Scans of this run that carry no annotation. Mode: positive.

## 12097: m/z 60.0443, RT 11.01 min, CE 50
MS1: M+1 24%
- 60.044	999
- 43.018	364
- 42.034	26

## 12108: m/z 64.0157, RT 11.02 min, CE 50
- 48.967	999
- 43.944	965

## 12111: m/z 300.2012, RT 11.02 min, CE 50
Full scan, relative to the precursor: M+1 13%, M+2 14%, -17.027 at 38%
- 95.052	999
- 89.060	983
- 87.863	910
- 116.038	848
- 70.069	846

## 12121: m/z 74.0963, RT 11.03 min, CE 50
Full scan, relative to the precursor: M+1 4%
- 74.096	999
- 46.065	110

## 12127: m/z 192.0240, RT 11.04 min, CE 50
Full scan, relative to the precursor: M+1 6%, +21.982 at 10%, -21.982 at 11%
- 136.421	999
- 68.892	935
- 143.239	845
- 62.382	816
- 62.780	812
- 56.061	790
- 50.254	776
- 75.536	775
- 68.465	759

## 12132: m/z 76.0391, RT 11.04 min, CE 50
- 76.039	999
- 41.743	919

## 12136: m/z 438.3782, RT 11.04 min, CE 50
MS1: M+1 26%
- 316.190	999
- 50.980	812
- 55.102	666

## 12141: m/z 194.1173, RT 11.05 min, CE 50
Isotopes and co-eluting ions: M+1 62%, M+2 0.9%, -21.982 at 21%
- 135.044	999
- 194.117	481
- 58.065	352
- 107.049	283

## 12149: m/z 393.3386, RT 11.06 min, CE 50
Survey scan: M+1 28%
- 322.254	999
- 251.167	239
- 66.807	190
- 60.942	179

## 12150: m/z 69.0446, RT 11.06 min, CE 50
- 69.045	999
- 61.325	126
- 48.190	121
- 53.872	118
- 60.112	115

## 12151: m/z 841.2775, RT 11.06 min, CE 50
- 110.071	999
- 129.102	350
- 609.748	251
- 506.376	221

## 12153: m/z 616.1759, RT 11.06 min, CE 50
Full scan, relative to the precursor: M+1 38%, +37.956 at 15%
- 616.178	999
- 498.153	801
- 557.163	599
- 497.144	507
- 512.708	324
- 425.045	267

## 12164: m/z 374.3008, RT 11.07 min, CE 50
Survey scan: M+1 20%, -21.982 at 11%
- 222.341	999
- 61.414	989
- 193.393	961
- 269.880	942
- 93.962	912
- 149.593	899
- 94.769	896
- 185.455	861
- 69.322	848
- 290.652	846
- 72.835	828
- 93.839	819
- 66.399	816
- 195.481	801

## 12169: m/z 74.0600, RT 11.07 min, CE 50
- 46.065	999

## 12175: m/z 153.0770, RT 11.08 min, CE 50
- 88.058	999
- 106.068	333
- 135.066	224
- 85.945	145

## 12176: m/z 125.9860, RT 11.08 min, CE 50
- 108.045	999
- 109.094	269
- 53.039	259
- 84.960	258

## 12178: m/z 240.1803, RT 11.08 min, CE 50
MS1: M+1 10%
- 53.204	999
- 127.011	999
- 95.992	876
- 139.592	874
- 131.386	852
- 129.256	815

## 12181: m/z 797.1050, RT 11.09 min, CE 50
- 110.071	999
- 208.097	855
- 388.307	853
- 83.872	836
- 84.080	833

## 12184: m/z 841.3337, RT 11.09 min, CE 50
- 829.855	999
- 713.206	886
- 487.367	863
- 408.427	833

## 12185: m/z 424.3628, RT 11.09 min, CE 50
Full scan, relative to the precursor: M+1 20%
- 52.805	999
- 95.140	965
- 62.397	932
- 66.001	886
- 64.447	874
- 68.134	849
- 59.083	840
- 98.817	830

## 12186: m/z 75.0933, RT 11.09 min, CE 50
- 46.065	999
- 47.068	633
- 59.225	278
- 41.098	273
- 59.442	253
- 63.044	235

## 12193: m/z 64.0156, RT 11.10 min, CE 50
- 43.590	999

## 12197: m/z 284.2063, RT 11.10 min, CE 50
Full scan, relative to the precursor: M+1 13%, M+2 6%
- 198.018	999
- 267.730	859
- 86.909	767
- 180.859	739

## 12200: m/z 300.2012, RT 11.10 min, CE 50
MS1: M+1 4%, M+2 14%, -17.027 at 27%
- 230.637	999
- 52.389	959
- 186.493	945

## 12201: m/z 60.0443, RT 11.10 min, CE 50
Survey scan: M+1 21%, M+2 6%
- 60.044	999
- 43.018	383
- 42.034	21

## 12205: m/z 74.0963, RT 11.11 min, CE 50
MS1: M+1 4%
- 74.096	999
- 46.065	116

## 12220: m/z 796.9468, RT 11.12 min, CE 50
- 110.072	999
- 84.081	507
- 619.333	433
- 87.924	410
- 168.126	408
- 345.355	408
- 540.431	406

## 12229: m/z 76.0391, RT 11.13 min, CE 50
- 76.040	999
- 41.252	480

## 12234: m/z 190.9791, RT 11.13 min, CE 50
- 57.888	999
- 94.833	957
- 69.406	796

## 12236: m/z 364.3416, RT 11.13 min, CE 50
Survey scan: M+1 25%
- 111.833	999
- 253.753	979
- 135.836	921
- 85.130	917
- 68.805	908

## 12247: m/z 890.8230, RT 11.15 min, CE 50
- 405.023	999
- 699.384	968
- 831.534	954
- 465.636	916
- 880.499	907
- 477.703	899
- 447.338	881
- 611.726	844
- 721.402	842
- 847.200	842
- 694.901	841
- 648.796	831
- 798.650	828
- 760.655	813

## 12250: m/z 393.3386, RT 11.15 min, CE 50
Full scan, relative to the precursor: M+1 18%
- 322.253	999
- 366.376	174
- 251.169	141
- 101.114	127

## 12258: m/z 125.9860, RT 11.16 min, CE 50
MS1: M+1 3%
- 108.045	999
- 54.010	390
- 63.106	359
- 53.869	324
- 41.663	307
- 68.603	278

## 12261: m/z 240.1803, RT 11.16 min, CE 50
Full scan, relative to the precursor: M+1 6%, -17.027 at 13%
- 192.347	999
- 144.413	989
- 155.432	935
- 89.060	925
- 184.732	894
- 222.417	780

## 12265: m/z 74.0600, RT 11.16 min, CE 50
- 46.065	999
- 74.060	45

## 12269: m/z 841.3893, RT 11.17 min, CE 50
- 110.071	999
- 129.102	349
- 399.395	225
- 120.081	223

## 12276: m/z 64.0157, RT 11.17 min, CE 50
- 55.842	999
- 51.193	952
- 41.302	886
- 62.181	882
- 47.282	848
- 45.988	845
- 45.596	824
- 44.525	814
- 44.390	805
- 56.853	797
- 54.043	792
- 55.390	791
- 54.441	764
- 50.236	754

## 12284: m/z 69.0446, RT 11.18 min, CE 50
- 69.045	999
- 60.346	118
- 49.395	112
- 42.148	111

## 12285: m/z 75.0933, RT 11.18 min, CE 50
- 47.068	999
- 46.065	832
- 45.974	305
- 68.021	302
- 71.024	294
- 46.898	281

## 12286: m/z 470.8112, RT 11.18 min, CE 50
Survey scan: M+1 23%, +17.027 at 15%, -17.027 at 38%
- 207.144	999
- 106.267	865
- 232.539	828
- 175.492	749

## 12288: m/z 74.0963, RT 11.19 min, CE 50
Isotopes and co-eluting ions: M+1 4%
- 74.096	999
- 46.065	107

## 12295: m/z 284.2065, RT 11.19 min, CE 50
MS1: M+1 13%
- 52.655	999
- 82.062	956
- 70.367	909
- 147.897	843
- 81.059	834
- 74.582	818
- 69.252	764

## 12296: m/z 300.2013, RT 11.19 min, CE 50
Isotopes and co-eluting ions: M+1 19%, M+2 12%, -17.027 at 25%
- 231.511	999
- 52.488	981
- 55.230	932
- 94.114	870
- 91.246	867
- 177.727	825

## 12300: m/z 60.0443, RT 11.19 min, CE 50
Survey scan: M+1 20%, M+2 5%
- 60.044	999
- 43.018	358
- 42.034	26

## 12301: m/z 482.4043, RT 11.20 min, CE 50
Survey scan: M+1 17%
- 353.604	999
- 295.499	971
- 231.357	863
- 376.839	856
- 66.216	843
- 88.737	757
- 295.941	724

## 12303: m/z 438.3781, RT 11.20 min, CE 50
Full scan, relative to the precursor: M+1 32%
- 204.083	999
- 89.060	954
- 138.604	939
- 182.668	833
- 89.021	829
- 265.691	811

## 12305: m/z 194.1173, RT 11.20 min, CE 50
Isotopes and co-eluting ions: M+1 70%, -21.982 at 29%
- 135.044	999
- 194.117	722
- 107.049	292
- 58.065	278
- 49.066	77

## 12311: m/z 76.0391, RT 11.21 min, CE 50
- 76.076	999
- 76.039	851

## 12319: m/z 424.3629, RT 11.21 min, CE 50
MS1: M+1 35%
- 96.944	999
- 145.043	891
- 289.527	823
- 88.648	803

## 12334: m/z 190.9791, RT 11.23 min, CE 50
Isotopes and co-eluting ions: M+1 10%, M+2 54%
- 56.090	999
- 55.568	974
- 80.406	974
- 61.992	944
- 100.966	938

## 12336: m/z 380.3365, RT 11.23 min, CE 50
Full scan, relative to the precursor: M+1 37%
- 70.501	999
- 330.635	909
- 72.329	892
- 306.756	829

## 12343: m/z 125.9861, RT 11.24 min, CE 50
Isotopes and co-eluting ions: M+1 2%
- 108.045	999
- 84.960	559
- 99.498	325
- 55.550	312
- 63.547	296
- 82.532	294
- 77.386	276

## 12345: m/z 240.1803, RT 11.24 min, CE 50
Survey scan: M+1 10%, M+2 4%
- 94.564	999
- 51.741	979
- 183.717	862

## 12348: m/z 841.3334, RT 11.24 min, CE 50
- 4629.988	999
- 2660.349	977

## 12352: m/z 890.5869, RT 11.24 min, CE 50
- 677.952	999
- 873.473	887
- 669.947	849
- 767.466	836
- 432.840	821
- 637.161	817
- 644.218	813
- 529.974	790
- 684.674	767
- 601.053	741
- 426.163	734
- 660.061	730
- 651.522	721
- 631.115	693

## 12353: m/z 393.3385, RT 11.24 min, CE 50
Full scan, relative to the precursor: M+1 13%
- 322.251	999
- 82.062	206
- 179.458	189
- 52.309	188
- 58.574	186
- 311.328	184
- 85.533	180
- 119.385	178
- 90.546	170
- 84.480	157

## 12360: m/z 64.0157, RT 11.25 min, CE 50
- 45.836	999

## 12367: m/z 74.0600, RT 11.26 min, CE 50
- 46.065	999

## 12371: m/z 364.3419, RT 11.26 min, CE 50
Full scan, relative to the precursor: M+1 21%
- 120.028	999
- 126.254	872
- 93.199	862

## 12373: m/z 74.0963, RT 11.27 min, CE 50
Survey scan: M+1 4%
- 74.096	999
- 46.065	102

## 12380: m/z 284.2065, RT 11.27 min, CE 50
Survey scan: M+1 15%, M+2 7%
- 141.462	999
- 168.043	998
- 62.802	983
- 116.761	957
- 213.290	944
- 65.047	892
- 78.518	892
- 95.465	876
- 61.706	871
- 66.810	833

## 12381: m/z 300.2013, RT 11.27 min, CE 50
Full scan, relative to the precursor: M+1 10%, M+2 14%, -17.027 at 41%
- 59.993	999
- 104.045	928
- 143.895	862
- 235.361	825

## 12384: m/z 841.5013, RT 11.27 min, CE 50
- 110.071	999
- 129.102	402
- 120.081	290
- 106.514	146
- 121.704	136

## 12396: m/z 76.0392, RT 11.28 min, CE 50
- 64.317	999
- 52.445	941
- 48.536	909
- 49.511	901

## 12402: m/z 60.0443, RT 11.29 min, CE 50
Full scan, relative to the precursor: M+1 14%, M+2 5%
- 60.044	999
- 43.018	378
- 42.034	19
- 45.209	10

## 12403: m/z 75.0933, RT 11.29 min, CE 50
- 47.068	999
- 46.065	718
- 69.874	239

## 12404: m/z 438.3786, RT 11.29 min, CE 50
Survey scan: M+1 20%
- 406.632	999
- 404.399	939

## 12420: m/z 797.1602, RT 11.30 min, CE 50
- 110.072	999
- 84.081	612
- 302.980	329
- 120.081	323
- 352.692	318
- 274.290	301

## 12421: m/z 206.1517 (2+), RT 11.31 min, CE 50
- 206.153	999
- 58.065	691
- 84.081	579
- 70.065	363
- 112.883	295
- 405.268	293
- 375.622	263
- 253.690	261
- 50.143	241

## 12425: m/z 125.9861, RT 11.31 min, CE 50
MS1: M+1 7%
- 108.045	999
- 84.960	314
- 55.067	269

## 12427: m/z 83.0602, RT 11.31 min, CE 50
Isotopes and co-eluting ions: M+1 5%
- 42.034	999
- 83.060	244

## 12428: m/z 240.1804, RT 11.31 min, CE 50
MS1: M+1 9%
- 186.577	999
- 58.821	841
- 61.390	788
- 57.060	764
- 59.050	737
- 57.795	722
- 106.102	701

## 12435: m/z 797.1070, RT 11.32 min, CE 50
- 110.071	999
- 84.081	795
- 308.227	398
- 86.097	393
- 543.713	384
- 608.481	381
- 622.285	374
- 730.319	329

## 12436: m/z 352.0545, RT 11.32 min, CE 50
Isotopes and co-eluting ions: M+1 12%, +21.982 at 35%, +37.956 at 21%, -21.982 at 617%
- 94.274	999
- 180.310	975
- 97.721	879
- 223.014	875
- 90.784	855
- 322.063	839
- 329.414	818
- 80.843	765
- 90.862	740

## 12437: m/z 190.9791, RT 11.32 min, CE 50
- 105.963	999
- 156.199	569
- 45.327	555
- 60.232	549
- 58.881	545
- 189.426	535
- 154.410	528
- 44.726	518
- 160.596	518
- 86.268	514
- 92.191	497

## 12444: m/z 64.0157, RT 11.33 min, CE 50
- 53.144	999

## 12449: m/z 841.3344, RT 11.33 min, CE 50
- 569.503	999
- 409.611	914

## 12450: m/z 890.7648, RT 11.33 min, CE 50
- 1988.534	999
- 4485.193	992
- 890.829	895
- 2803.946	834

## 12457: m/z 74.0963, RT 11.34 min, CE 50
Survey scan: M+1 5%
- 74.096	999
- 46.065	104

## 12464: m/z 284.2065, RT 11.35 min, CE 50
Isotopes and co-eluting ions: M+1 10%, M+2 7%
- 142.871	999
- 132.070	818
- 75.726	785
- 59.195	779
- 55.549	745

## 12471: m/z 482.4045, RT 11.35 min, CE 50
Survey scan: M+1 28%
- 83.250	999
- 271.161	961
- 96.776	932
- 402.267	909
- 469.535	854

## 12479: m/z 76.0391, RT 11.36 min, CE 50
- 76.040	999
- 65.556	755
- 68.466	744
- 73.289	709
- 58.138	707
- 64.384	700
- 44.467	682

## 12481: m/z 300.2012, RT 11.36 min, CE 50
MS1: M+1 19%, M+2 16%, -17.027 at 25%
- 240.443	999
- 181.454	902
- 122.276	850

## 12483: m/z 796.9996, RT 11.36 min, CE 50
- 110.072	999
- 84.081	483
- 126.758	307
- 364.650	300
- 150.255	290
- 322.215	265

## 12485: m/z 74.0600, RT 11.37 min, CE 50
- 46.065	999

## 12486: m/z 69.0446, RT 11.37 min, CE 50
- 69.045	999

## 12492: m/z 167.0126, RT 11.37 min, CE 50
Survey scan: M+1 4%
- 84.960	999

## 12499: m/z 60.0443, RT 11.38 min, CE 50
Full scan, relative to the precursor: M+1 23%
- 60.044	999
- 43.018	372
- 42.034	17
- 53.533	10

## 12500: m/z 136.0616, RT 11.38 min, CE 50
- 136.062	999
- 50.781	59

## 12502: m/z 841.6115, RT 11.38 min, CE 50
- 527.951	999
- 431.579	852

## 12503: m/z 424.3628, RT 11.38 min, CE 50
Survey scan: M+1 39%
- 293.536	999
- 154.140	925
- 82.259	918
- 59.077	838
- 71.235	811
- 106.528	796

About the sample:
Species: Homo sapiens (uninfected)
Mass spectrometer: Thermo Orbitrap Exploris 240
This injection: treatment: vehicle (DMSO); time: 8 h; material: red blood cells; health: uninfected; chromatography: HILIC; Atlantis Premier BEH Z-HILIC (100 x 2.1mm, 1.7um)
Data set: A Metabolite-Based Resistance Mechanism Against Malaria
